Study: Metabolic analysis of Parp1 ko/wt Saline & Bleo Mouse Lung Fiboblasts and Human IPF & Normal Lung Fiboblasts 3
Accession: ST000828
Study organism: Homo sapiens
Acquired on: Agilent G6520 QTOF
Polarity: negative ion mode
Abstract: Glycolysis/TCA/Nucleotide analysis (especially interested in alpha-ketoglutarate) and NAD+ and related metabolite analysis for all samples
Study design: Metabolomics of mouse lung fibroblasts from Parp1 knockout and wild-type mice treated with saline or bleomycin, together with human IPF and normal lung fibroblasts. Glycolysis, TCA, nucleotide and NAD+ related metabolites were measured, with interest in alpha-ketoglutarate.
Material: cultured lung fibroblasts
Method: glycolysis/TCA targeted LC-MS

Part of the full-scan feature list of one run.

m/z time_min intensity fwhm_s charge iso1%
805.985 12.63 1.6e5 4 1 16
996.011 12.63 1.2e5 4 1 23
141.016 12.63 7.1e4 94 1 5
727.993 12.63 8.7e3 4 1 14
785.978 12.63 5.1e3 6 - -
305.021 12.63 4.8e3 58 - -
896.015 12.63 4.6e3 4 1 20
827.986 12.63 3.5e3 5 - -
691.975 12.63 3.4e3 5 - -
605.996 12.63 2.7e3 49 - -
939.999 12.63 2.7e3 5 - -
196.054 12.63 2.1e3 41 - -
1176.234 12.63 2.0e3 4 1 37
345.013 12.63 1.9e3 51 - -
387.023 12.65 2.3e3 49 - -
118.969 12.73 2.5e3 68 - -
116.971 12.75 6.4e3 79 - -
92.928 12.78 2.1e3 127 - -
152.938 13.01 2.0e3 139 - -
151.026 13.06 2.2e3 25 - -
273.127 13.25 5.8e3 20 2 26
154.944 13.41 2.5e3 160 - -
287.052 13.68 1.8e3 13 - -
959.996 13.70 4.0e3 11 - -
785.973 13.70 1.8e3 11 - -
241.011 13.76 2.2e3 22 - -
145.097 13.80 5.0e3 53 - -
333.058 13.91 4.6e3 19 1 12
232.924 14.00 3.2e3 57 - -
256.236 14.08 1.9e3 183 - -
287.051 14.11 5.0e3 18 - -
134.894 14.13 2.1e3 69 - -
217.002 14.15 4.3e3 306 - -
208.934 14.16 2.6e3 50 - -
286.911 14.23 2.2e3 40 - -
167.020 14.26 1.8e3 16 - -
605.996 14.28 1.8e3 206 - -
247.040 14.38 5.5e3 50 - -
249.034 14.40 2.4e3 57 - -
154.011 14.41 2.5e3 14 - -
